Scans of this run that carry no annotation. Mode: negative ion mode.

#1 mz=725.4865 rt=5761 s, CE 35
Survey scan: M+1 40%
ProductMz: 293.2847 329.4104 367.2084 387.6937 445.4169 557.3370 587.4418 605.3357 645.4329 660.9043 678.1163 679.3647 706.4071 707.5662
Abund: 367 58 326 26 46 31 71 58 31 43 20 999 79 40

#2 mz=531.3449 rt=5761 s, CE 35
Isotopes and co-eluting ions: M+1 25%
ProductMz: 257.2025 257.9818 275.2153 281.1430 299.0778 355.1736 366.3272 469.3911 485.1881 493.1022 495.7197 496.3649 513.3796 514.3665
Abund: 102 16 38 18 16 15 67 23 21 21 17 156 999 21

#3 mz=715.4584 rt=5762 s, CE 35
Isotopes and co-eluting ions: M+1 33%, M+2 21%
ProductMz: 295.3403 403.4709 465.3822 467.2964 484.4957 488.5014 515.4743 588.6505 625.3101 643.0985 669.6371 683.4716 698.7004 699.7424
Abund: 795 372 406 999 763 440 471 831 912 410 698 656 457 358

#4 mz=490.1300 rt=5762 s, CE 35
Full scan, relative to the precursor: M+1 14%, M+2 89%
ProductMz: 402.1941 452.4125 453.6753 454.3344 455.3449 471.3440 472.2692 473.3017
Abund: 11 30 60 999 14 22 11 11

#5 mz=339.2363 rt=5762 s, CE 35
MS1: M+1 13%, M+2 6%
ProductMz: 154.9170 170.1980 183.0438 184.0666 197.1619 268.3094 271.3074 295.1823 297.2215 303.2193 319.3207 321.2792 322.0130 323.2640
Abund: 23 20 324 33 34 26 92 44 50 14 18 999 13 87

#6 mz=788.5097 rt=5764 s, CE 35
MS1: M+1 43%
ProductMz: 279.2361 329.3968 437.3598 454.2094 456.2383 457.2123 458.2458 508.3242 526.4315 701.4347 742.0342 750.6556 751.6915 752.4528
Abund: 999 291 30 21 190 191 131 73 184 60 33 50 19 55

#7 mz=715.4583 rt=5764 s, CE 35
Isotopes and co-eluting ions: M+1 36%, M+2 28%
ProductMz: 293.7265 327.0577 387.4761 461.3579 587.3791 611.1349 659.4167 661.7581 677.3401 680.7403 684.0496 696.6766 697.3295 699.6395
Abund: 252 218 241 486 166 344 345 254 158 200 139 216 999 253

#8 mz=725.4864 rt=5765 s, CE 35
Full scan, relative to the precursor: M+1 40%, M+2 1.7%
ProductMz: 295.6863 329.3129 334.7409 367.1513 571.8119 587.7006 591.6037 605.4775 633.0532 652.9547 679.2929 687.3167 689.5402 707.3511
Abund: 65 59 37 180 29 56 36 52 28 30 999 30 34 66

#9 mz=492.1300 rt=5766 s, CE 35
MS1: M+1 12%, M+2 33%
ProductMz: 231.1701 431.0982 454.2095 455.3761 456.3225 473.3773 474.4170 475.5656 476.2152 477.3501
Abund: 12 12 347 118 999 24 28 23 20 31

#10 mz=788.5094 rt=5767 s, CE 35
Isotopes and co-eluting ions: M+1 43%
ProductMz: 279.3229 329.2530 456.2375 457.2156 458.2977 465.3012 476.3729 508.3943 526.4311 701.6362 742.4326 750.5764 751.5764 752.3206
Abund: 999 351 108 69 123 33 20 90 204 48 26 38 24 27

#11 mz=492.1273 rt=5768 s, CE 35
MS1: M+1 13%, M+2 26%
ProductMz: 449.2401 454.2299 455.3163 456.2928 457.2818 473.4246 474.2854 475.5622
Abund: 14 411 155 999 17 26 16 23

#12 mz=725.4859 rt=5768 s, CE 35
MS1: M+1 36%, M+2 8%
ProductMz: 294.2520 311.2180 367.0524 368.1364 387.2222 400.2162 551.1943 588.2589 640.7424 650.3694 665.7031 679.2773 680.2556 708.9650
Abund: 252 95 269 105 102 65 114 45 116 57 57 999 765 80

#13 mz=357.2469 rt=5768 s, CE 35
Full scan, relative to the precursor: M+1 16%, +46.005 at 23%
ProductMz: 187.1438 215.2247 229.1523 245.2516 269.2957 271.2621 273.3047 285.1759 297.2211 299.2622 323.3399 325.3155 339.2585 341.2177
Abund: 26 32 35 27 26 47 34 54 41 56 34 28 999 114

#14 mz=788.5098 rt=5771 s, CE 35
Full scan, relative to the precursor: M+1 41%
ProductMz: 279.2214 327.2895 454.4518 456.3919 457.3054 458.2267 465.3076 508.4665 526.3196 701.1124 744.5860 750.5959 751.8243
Abund: 999 14 15 88 97 154 28 63 211 25 13 16 26

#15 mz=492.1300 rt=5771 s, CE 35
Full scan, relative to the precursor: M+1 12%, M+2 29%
ProductMz: 343.1627 432.3135 447.7693 448.6581 454.2406 455.3544 456.2420 457.2632 473.2344 474.0201 475.4586
Abund: 24 11 27 19 391 171 999 17 19 21 15

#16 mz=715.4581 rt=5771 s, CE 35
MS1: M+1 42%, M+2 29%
ProductMz: 203.9636 293.3646 367.8184 416.2822 422.4503 463.3285 467.2636 570.3030 585.7067 616.2330 640.1259 661.7485 672.2949 699.5696
Abund: 433 480 638 776 628 449 446 444 768 826 637 943 451 999

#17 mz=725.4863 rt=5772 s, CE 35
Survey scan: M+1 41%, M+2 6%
ProductMz: 293.3098 294.3470 367.4500 368.3481 387.3785 456.8254 588.3699 605.4787 632.7259 662.1416 679.4152 680.4078 688.1880 711.1811
Abund: 655 331 223 146 48 134 42 43 92 40 652 999 52 65

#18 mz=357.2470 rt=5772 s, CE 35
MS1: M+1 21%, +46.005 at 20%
ProductMz: 173.0335 185.0510 199.1526 201.1749 229.1060 243.2180 257.3238 271.2593 285.1879 297.1122 313.2270 323.3181 339.3116 341.2663
Abund: 30 25 27 31 24 60 22 46 34 25 19 43 999 224

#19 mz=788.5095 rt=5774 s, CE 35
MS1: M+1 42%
ProductMz: 279.2724 329.2587 330.1946 456.4075 457.2480 458.3173 459.2996 476.1950 508.4352 509.3721 526.3405 527.3542 701.4935 702.7853
Abund: 999 380 92 18 21 58 17 20 74 25 254 80 45 15

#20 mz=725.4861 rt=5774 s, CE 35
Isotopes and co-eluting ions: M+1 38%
ProductMz: 293.2047 294.2332 301.3686 329.2445 367.1900 402.2606 474.5320 570.3432 606.5248 623.5961 643.2155 679.2402 680.4308 682.5331
Abund: 277 233 42 137 382 43 40 44 79 53 53 846 999 98

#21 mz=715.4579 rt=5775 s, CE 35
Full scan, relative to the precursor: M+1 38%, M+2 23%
ProductMz: 292.9678 294.3344 433.1859 449.2521 461.5111 500.2282 602.4421 647.8507 652.4169 659.4915 680.3292 681.2036 690.8129 698.5514
Abund: 798 314 475 523 299 999 614 561 738 505 685 291 770 630

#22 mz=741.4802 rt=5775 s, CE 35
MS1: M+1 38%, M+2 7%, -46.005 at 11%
ProductMz: 293.3594 311.2381 327.2559 387.4091 401.2566 417.4136 475.4401 505.6178 621.5119 668.9886 671.0981 695.2333 704.4626 722.9921
Abund: 187 481 638 276 736 237 167 180 809 151 134 999 175 183

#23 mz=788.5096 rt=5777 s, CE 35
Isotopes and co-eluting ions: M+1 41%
ProductMz: 279.2491 293.3657 329.2849 457.2915 458.1774 459.2602 465.2753 476.2202 508.4585 509.2556 526.3796 527.3625 701.5889 750.8212
Abund: 999 13 336 21 43 28 25 13 86 15 189 68 56 11

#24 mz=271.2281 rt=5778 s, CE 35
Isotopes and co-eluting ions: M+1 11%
ProductMz: 92.9661 167.0499 183.0469 199.0036 209.1255 211.1583 213.0168 225.2788 227.0354 235.2351 243.0561 250.9310 253.1647 255.1398
Abund: 88 76 87 155 206 149 177 582 369 106 63 76 999 262

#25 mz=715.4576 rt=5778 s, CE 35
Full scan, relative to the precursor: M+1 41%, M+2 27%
ProductMz: 294.2736 329.3570 337.2124 399.3067 420.4846 443.7353 493.3651 575.1909 656.8275 664.4482 671.8107 679.5129 698.0896 700.1348
Abund: 156 541 999 218 203 258 190 263 271 196 162 178 510 273

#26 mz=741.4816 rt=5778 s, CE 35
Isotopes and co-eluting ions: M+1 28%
ProductMz: 310.9999 327.2324 343.2488 399.3759 403.7198 410.0118 463.3508 490.4978 621.4461 653.8922 683.6317 695.0965 696.9920 723.2109
Abund: 493 608 197 185 306 481 161 279 151 168 145 999 289 148

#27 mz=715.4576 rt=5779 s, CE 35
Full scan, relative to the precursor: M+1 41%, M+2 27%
ProductMz: 320.8286 326.2704 329.7254 423.4653 467.4950 469.5479 484.9700 611.7018 639.4001 663.8859 673.5252 681.3597 698.5316 701.7516
Abund: 352 677 493 840 704 619 362 346 567 581 999 415 761 830

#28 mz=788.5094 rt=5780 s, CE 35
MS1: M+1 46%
ProductMz: 279.2579 280.3156 329.2903 330.2572 457.2362 458.2778 459.3179 465.4259 508.4316 526.2699 527.4023 701.4981 751.5101 753.4887
Abund: 999 173 300 74 20 35 20 25 74 250 93 17 18 15

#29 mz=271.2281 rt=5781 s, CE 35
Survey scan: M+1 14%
ProductMz: 139.1335 150.9144 164.8924 170.8675 176.9898 209.1275 211.2275 218.0833 225.1193 227.2769 235.0904 251.1478 253.1693 255.0117
Abund: 63 50 69 50 56 199 67 42 655 349 141 46 999 131

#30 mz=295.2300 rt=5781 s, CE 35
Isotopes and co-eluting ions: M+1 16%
ProductMz: 109.0444 127.1161 141.1173 155.1177 171.1065 193.1255 225.1877 231.1447 247.1602 249.2037 251.2923 259.0493 259.9113 277.2143
Abund: 57 86 999 623 46 34 33 44 43 922 168 38 119 319

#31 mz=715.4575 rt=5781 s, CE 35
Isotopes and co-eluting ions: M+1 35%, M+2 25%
ProductMz: 285.2587 343.3797 417.4807 419.2955 583.6922 631.2556 649.6942 658.0605 670.4160 671.8378 673.3726 679.3977 681.1442 696.8044
Abund: 383 647 537 738 609 484 705 999 589 399 408 528 801 378

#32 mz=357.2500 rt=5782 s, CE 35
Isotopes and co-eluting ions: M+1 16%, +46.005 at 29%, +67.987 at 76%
ProductMz: 172.8759 215.1922 229.1910 243.2815 245.2158 257.1982 271.2302 285.2553 297.2878 299.1865 321.2960 323.3683 339.2799 341.2498
Abund: 24 25 34 57 37 62 76 41 38 38 41 27 999 142

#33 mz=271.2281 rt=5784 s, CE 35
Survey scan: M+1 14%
ProductMz: 132.8819 167.0970 169.1060 211.1825 213.0085 225.2803 227.2584 234.8925 236.2286 237.0980 243.1484 253.1691 255.2004 256.8848
Abund: 31 81 40 204 132 726 290 63 37 61 123 999 171 37

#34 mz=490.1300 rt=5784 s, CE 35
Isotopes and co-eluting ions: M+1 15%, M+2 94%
ProductMz: 452.2636 453.0947 454.1877 455.1940
Abund: 19 10 999 24

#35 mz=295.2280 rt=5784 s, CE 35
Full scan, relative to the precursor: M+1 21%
ProductMz: 108.9393 127.0502 139.0237 141.0274 155.1272 167.1596 193.1580 231.1768 237.2751 251.2793 259.2955 260.0474 277.2653 279.0776
Abund: 19 97 44 999 609 17 76 64 33 69 81 30 241 27

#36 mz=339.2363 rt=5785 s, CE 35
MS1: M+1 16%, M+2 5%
ProductMz: 183.0567 184.0063 211.0967 245.3069 255.0202 271.3296 284.9617 295.3374 296.9684 303.2022 311.2803 321.2525 322.3011 323.3365
Abund: 287 24 17 66 18 127 30 91 27 30 33 999 29 175

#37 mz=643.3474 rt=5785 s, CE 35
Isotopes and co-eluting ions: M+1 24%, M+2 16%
ProductMz: 283.1956 323.1367 341.2569 377.4391 383.1212 388.6885 430.1826 500.9257 543.5382 566.9715 599.3994 607.2729 608.6078 625.3719
Abund: 93 47 540 51 72 50 80 35 42 39 37 999 61 86

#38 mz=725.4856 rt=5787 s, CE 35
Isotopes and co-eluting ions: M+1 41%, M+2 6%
ProductMz: 293.3450 329.2263 367.2037 369.1922 388.2635 559.2626 587.3567 588.0535 605.3270 671.2591 679.3361 689.4700 706.7454 707.4242
Abund: 567 96 231 11 32 12 32 14 13 30 999 28 56 11

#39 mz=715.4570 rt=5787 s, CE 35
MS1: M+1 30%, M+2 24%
ProductMz: 293.2629 297.2703 365.4326 367.2873 420.3299 421.1271 585.3777 613.6124 633.8513 643.6461 671.4142 686.9043 697.5806 699.7780
Abund: 426 193 144 245 999 172 209 143 126 147 165 151 299 197

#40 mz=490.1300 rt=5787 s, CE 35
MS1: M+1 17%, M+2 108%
ProductMz: 200.9907 452.4428 454.2032 455.2696 471.9583
Abund: 21 20 999 19 27

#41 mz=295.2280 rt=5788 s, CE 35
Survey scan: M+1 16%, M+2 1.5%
ProductMz: 127.0636 138.9486 141.1279 155.1464 231.2924 233.2915 237.2736 247.1466 249.2877 251.2256 253.2791 259.7805 267.2896 277.2795
Abund: 69 61 999 576 46 28 35 29 821 162 25 52 41 205

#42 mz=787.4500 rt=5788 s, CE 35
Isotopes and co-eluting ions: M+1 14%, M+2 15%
ProductMz: 279.2127 295.2444 441.2520 454.1520 455.2077 456.1956 457.3395 657.3853 699.4888 748.5771 749.4572 750.5251 751.5870 769.2581
Abund: 20 21 19 67 99 999 267 17 50 73 55 74 35 47

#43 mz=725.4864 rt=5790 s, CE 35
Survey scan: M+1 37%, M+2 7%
ProductMz: 311.3128 329.2425 343.2717 367.1371 455.1748 539.8867 587.2894 605.6881 651.3867 661.8741 671.0023 679.3268 689.6313 707.3493
Abund: 19 85 17 250 30 17 45 23 13 13 16 999 19 43

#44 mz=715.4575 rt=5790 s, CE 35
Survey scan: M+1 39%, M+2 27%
ProductMz: 293.3504 367.0930 383.4572 399.2198 420.3102 587.3856 599.0052 615.2852 633.2563 669.4842 679.0744 696.7147 698.0251 699.7341
Abund: 526 457 393 207 999 223 208 205 387 293 370 201 827 255

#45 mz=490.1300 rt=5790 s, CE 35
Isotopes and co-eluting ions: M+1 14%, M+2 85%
ProductMz: 452.2524 454.2096 455.0886 472.4031
Abund: 24 999 15 16

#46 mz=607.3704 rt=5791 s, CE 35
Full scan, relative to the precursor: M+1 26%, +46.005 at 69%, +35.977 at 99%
ProductMz: 219.2430 260.9572 315.2775 323.1937 325.1623 341.1451 439.3439 507.5330 519.4535 535.4778 561.1870 571.3060 572.2267 589.4407
Abund: 21 23 22 96 43 999 20 37 40 31 70 67 107 333

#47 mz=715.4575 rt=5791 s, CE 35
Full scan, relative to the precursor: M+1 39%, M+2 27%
ProductMz: 296.0567 367.3229 391.1171 414.2200 422.0028 445.1403 457.1780 491.1692 492.9751 600.3428 643.2101 670.5281 681.2443 682.8102
Abund: 340 464 345 239 896 521 352 314 417 348 480 309 999 763

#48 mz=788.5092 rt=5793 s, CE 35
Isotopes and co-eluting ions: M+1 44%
ProductMz: 279.2708 293.2573 329.3163 433.3070 454.4753 456.2183 457.2566 458.1452 465.4113 508.4606 526.4027 701.4086 750.5339 751.4802
Abund: 999 16 315 13 19 125 112 177 24 98 231 28 29 27

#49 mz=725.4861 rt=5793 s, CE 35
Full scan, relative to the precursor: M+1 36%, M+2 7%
ProductMz: 295.0743 329.3724 367.2139 403.3530 540.9421 587.2795 605.3672 635.6782 653.8494 671.1601 678.7006 679.4324 706.8125 708.7551
Abund: 23 86 245 18 30 32 29 18 20 31 125 999 27 21

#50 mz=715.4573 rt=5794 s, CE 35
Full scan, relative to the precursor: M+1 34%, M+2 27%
ProductMz: 293.3052 329.2765 355.2772 362.8876 420.3679 425.0883 465.3793 557.1902 615.4319 670.6391 687.2312 696.5669 697.5449 698.7425
Abund: 999 721 410 563 659 247 264 362 282 480 300 275 599 340

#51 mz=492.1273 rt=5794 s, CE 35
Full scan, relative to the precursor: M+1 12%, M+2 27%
ProductMz: 202.9391 343.1017 374.0838 429.2632 433.4563 447.2475 448.2730 454.1676 455.4480 456.2191 457.2665 464.0060 473.3629 475.0473
Abund: 20 21 19 26 20 24 13 550 279 999 28 16 31 27

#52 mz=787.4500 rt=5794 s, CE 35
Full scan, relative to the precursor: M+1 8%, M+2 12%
ProductMz: 279.2296 294.2187 295.3374 313.3427 327.1815 441.2685 454.2330 456.1222 457.2701 699.5101 700.4644 748.6782 750.6743 751.6827
Abund: 34 61 34 35 30 45 127 999 296 83 60 83 69 47

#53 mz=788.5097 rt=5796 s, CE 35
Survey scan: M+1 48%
ProductMz: 279.2689 329.3598 455.1742 456.2325 457.2485 458.2309 465.1994 508.3306 526.3752 701.4515 749.7669 750.6374 751.4402 752.4951
Abund: 999 249 31 165 180 174 39 82 238 34 14 18 18 34

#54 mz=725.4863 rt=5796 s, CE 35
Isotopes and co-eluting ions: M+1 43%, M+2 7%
ProductMz: 293.2577 294.3680 329.1594 367.2678 368.2523 605.6043 667.4894 669.0161 679.2680 680.2576 690.8753 707.4451 708.4459 709.2879
Abund: 849 245 153 337 115 64 51 60 921 999 46 39 48 63

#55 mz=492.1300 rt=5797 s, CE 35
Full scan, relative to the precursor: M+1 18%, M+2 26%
ProductMz: 454.2151 455.3170 456.2395 457.2112
Abund: 488 381 999 11

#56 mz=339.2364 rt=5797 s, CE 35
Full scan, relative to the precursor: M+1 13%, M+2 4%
ProductMz: 169.9840 183.0506 183.9727 197.1586 238.9895 245.2865 265.2363 271.2746 293.0635 295.3220 303.2115 321.2325 321.9218 323.3129
Abund: 18 319 45 57 24 16 25 148 19 77 15 999 72 165

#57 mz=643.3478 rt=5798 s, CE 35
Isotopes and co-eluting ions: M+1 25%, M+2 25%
ProductMz: 313.9941 315.1027 323.0978 341.1819 575.2314 584.4061 596.9547 597.7200 607.4205 608.3660 610.1426 623.0577 625.6562 626.7554
Abund: 38 40 190 240 44 56 161 40 999 203 82 60 193 133

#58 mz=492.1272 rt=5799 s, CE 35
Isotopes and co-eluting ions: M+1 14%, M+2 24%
ProductMz: 454.2224 455.2707 456.2472 473.4945
Abund: 490 325 999 17

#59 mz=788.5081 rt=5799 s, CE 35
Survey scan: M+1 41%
ProductMz: 279.2932 329.3521 454.2544 456.2624 457.1824 458.1840 465.3034 508.3998 526.3252 742.0432 749.4115 750.5440 751.5661 752.5161
Abund: 999 360 42 573 657 699 29 67 196 42 49 98 88 55

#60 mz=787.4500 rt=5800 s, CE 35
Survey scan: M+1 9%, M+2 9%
ProductMz: 295.3473 311.3007 441.3637 454.2333 455.3352 456.2717 457.2866 699.4160 748.5513 749.5220 750.5262 751.5959
Abund: 13 10 27 83 151 999 231 11 45 59 77 53

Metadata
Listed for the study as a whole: food metagenome, blank sample
Mass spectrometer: LTQ-FT (Thermo Fisher Scientific)
Sample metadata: organism: food metagenome; food: Tofu
Study: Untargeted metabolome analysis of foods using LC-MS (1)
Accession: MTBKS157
